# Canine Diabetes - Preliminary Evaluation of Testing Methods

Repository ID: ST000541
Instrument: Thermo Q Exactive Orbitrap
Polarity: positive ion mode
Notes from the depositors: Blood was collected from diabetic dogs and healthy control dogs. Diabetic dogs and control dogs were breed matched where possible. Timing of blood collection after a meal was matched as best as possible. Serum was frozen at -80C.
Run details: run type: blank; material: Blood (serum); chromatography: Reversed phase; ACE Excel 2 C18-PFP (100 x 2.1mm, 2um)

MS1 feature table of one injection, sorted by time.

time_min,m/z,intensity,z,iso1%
1.86,255.0112,2.5e5,-,-
1.86,243.0179,1.9e5,-,-
1.86,116.0244,1.9e5,-,-
1.86,133.0316,1.4e5,-,-
1.86,298.9786,1.4e5,-,-
1.86,215.0162,1.2e5,-,-
1.86,129.0181,1.1e5,-,-
1.86,244.1115,1.1e5,-,-
1.86,149.0247,1.1e5,-,-
1.86,317.0507,1.0e5,-,-
1.86,293.9994,4.6e5,1,6
1.86,169.0358,3.1e5,-,-
1.86,269.0170,1.4e5,-,-
1.86,278.0272,1.4e5,-,-
1.86,247.9985,1.2e5,-,-
1.87,125.0184,3.3e5,-,-
1.87,215.0771,1.7e5,-,-
1.87,210.0604,1.5e5,-,-
1.88,142.9616,1.3e5,-,-
1.88,121.0719,1.8e5,-,-
1.95,159.0275,1.2e5,-,-
1.95,137.0457,1.1e5,-,-
1.96,142.9617,1.2e5,-,-
1.98,152.0703,7.0e5,1,8
2.04,116.0526,1.8e5,-,-
2.08,117.0546,2.5e5,-,-
2.10,142.9614,1.1e5,-,-
2.13,142.9613,1.1e5,-,-
2.20,142.9617,1.1e5,-,-
2.21,132.1017,7.1e5,1,7
2.24,224.1104,2.0e5,1,17
2.24,101.0233,1.1e5,-,-
2.25,105.0367,6.7e5,-,-
2.25,119.5246,2.5e5,-,-
2.25,122.0271,2.4e5,-,-
2.25,110.5193,2.1e5,-,-
2.25,131.0325,1.2e5,-,-
2.25,142.9617,1.2e5,-,-
2.27,89.0346,2.3e5,-,-
2.27,84.0808,2.1e5,1,7
2.31,111.0440,1.9e5,-,-
2.38,83.0216,3.5e5,-,-
2.38,142.9617,1.1e5,-,-
2.40,142.9615,1.2e5,-,-
2.44,142.9616,1.1e5,-,-
2.47,142.9613,1.2e5,-,-
2.47,100.9315,9.6e4,-,-
2.49,110.0086,1.7e5,-,-
2.49,142.9615,1.2e5,-,-
2.49,95.1529,9.7e4,-,-
2.50,140.1519,1.6e5,-,-
2.52,139.1188,1.6e5,-,-
2.53,160.1035,1.7e5,-,-
2.54,140.1260,1.8e5,-,-
2.58,142.9615,1.2e5,-,-
2.60,142.9615,1.0e5,-,-
2.62,142.9616,1.2e5,-,-
2.69,142.1224,9.4e4,-,-
2.75,142.9616,1.1e5,-,-
2.77,142.9617,1.1e5,-,-
2.80,129.0546,1.1e5,-,-
2.84,121.0396,5.2e5,1,6
2.84,161.0317,1.3e5,-,-
2.90,142.9617,1.2e5,-,-
2.93,158.1537,1.3e5,-,-
2.99,142.9613,1.1e5,-,-
3.05,240.1052,1.7e5,-,-
3.06,142.9616,1.1e5,-,-
3.10,142.9614,1.2e5,-,-
3.13,88.5248,1.4e5,-,-
3.14,131.0701,2.0e5,1,8
3.16,153.0519,5.4e5,1,6
3.16,142.9618,1.2e5,1,13
3.26,142.9614,1.1e5,1,15
3.35,85.0284,1.7e5,-,-
3.35,123.0441,1.1e5,-,-
3.35,171.0744,6.8e5,-,-
3.35,142.0956,4.7e5,-,-
3.35,129.0640,8.9e4,-,-
3.36,210.0827,1.5e5,-,-
3.36,189.1043,3.2e5,1,21
3.36,187.0975,1.7e5,-,-
3.36,165.0544,8.9e4,-,-
3.40,142.9619,1.1e5,-,-
3.44,142.9615,1.0e5,-,-
3.49,142.9616,1.1e5,-,-
3.52,142.9616,1.3e5,-,-
3.58,129.0544,1.1e5,-,-
3.61,200.9719,1.4e5,-,-
3.61,129.0545,1.2e5,-,-
3.62,147.0649,1.0e5,-,-
3.65,113.0233,1.1e5,-,-
3.65,169.0467,1.0e5,-,-
3.65,146.9372,1.1e5,-,-
3.66,142.9618,1.1e5,-,-
3.66,164.9478,2.4e5,-,-
3.66,187.9638,1.1e5,-,-
3.72,142.9616,9.4e4,-,-
3.74,142.9616,1.1e5,-,-
3.78,224.1104,2.1e5,1,17
3.79,142.9614,1.0e5,-,-
3.81,129.0543,9.3e4,-,-
3.87,80.9479,3.7e5,-,-
3.87,90.9766,3.4e5,-,-
3.87,161.9689,2.4e5,-,-
3.87,240.1052,1.8e5,1,15
3.87,163.9646,9.7e4,-,-
3.90,129.0544,1.1e5,-,-
3.90,142.9617,1.1e5,-,-
3.93,97.0076,1.8e5,-,-
3.96,125.0570,1.0e5,-,-
3.98,142.9617,1.1e5,-,-
4.00,139.0864,1.1e5,-,-
4.00,129.0541,9.3e4,-,-
4.02,144.9999,9.0e4,-,-
4.07,98.9842,3.9e5,-,-
4.07,142.9613,1.0e5,-,-
4.07,129.0543,8.8e4,-,-
4.13,142.9617,1.0e5,-,-
4.18,99.0441,3.1e5,-,-
4.19,79.5195,1.7e5,-,-
4.22,151.0962,1.4e5,-,-
4.22,173.0781,3.9e5,1,6
4.24,129.0544,9.9e4,-,-
4.25,93.0153,1.4e5,-,-
4.25,104.5233,1.4e5,-,-
4.25,142.9617,9.9e4,-,-
4.31,142.9617,1.0e5,-,-
4.47,142.9618,1.1e5,-,-
4.47,129.0537,9.5e4,-,-
4.57,106.9919,2.3e5,-,-
4.61,90.0197,9.2e4,-,-
4.63,142.9617,1.1e5,-,-
4.63,129.0536,8.7e4,-,-
4.68,114.9709,8.8e4,-,-
4.69,129.0542,9.9e4,-,-
4.72,142.9618,1.0e5,-,-
4.78,126.9980,4.4e5,-,-
4.78,134.9576,8.9e4,-,-
4.78,142.9618,9.7e4,-,-
4.80,144.9609,1.5e5,-,-
4.81,86.9927,1.1e5,-,-
4.84,152.9972,2.4e5,-,-
4.85,100.1119,1.5e5,-,-
4.85,125.0024,2.7e5,-,-
4.85,142.9614,9.0e4,-,-
4.87,129.0541,9.4e4,-,-
4.89,142.9618,9.2e4,-,-
4.92,142.9618,9.6e4,-,-
4.96,144.9918,1.8e5,-,-
5.00,134.9867,2.6e5,-,-
5.02,164.9704,9.9e4,-,-
5.02,142.9615,8.9e4,-,-
5.06,116.9661,5.9e5,-,-
5.06,138.9912,9.0e4,-,-
5.14,99.0032,3.8e5,-,-
5.14,142.9618,9.7e4,-,-
5.18,176.9803,1.5e5,-,-
5.24,166.9860,3.2e5,-,-
5.24,142.9618,9.3e4,-,-
5.25,132.9980,9.8e4,-,-
5.28,83.0216,4.8e5,-,-
5.28,142.9611,9.3e4,-,-
5.29,129.0541,9.3e4,-,-
5.29,163.0026,9.0e4,-,-
5.35,105.0032,3.0e5,-,-
5.35,142.9620,9.8e4,-,-
5.38,142.9616,9.1e4,-,-
5.40,142.9617,1.1e5,-,-
5.45,156.0418,1.4e5,-,-
5.45,126.9896,1.5e5,-,-
5.47,126.0271,1.1e5,-,-
5.57,128.0191,5.1e5,-,-
5.61,152.0703,4.3e5,1,9
5.63,81.0142,9.7e4,-,-
5.63,138.9858,8.8e4,-,-
5.63,187.9864,1.1e5,-,-
5.65,142.9617,1.0e5,-,-
5.70,167.9768,1.2e5,-,-
5.74,142.9617,9.9e4,-,-
5.75,176.0131,1.1e5,-,-
5.78,142.9618,8.9e4,-,-
5.81,150.0139,6.3e5,-,-
5.81,122.0191,5.6e5,-,-
5.82,90.0551,3.1e5,-,-
5.83,129.0521,1.0e5,-,-
5.85,195.9678,1.2e5,-,-
5.87,89.5067,9.8e4,-,-
5.87,130.0078,3.3e5,-,-
5.87,256.2739,1.9e5,-,-
5.87,141.6486,1.3e5,-,-
5.87,199.7136,1.1e5,-,-
5.87,134.0445,1.1e5,-,-
5.88,205.2164,1.3e5,2,31
5.88,140.1431,4.2e5,-,-
5.88,128.6408,2.8e5,-,-
5.89,90.0550,3.6e5,-,-
5.89,227.1879,2.0e5,2,32
5.89,120.1276,1.5e5,-,-
5.89,177.9573,9.5e4,-,-
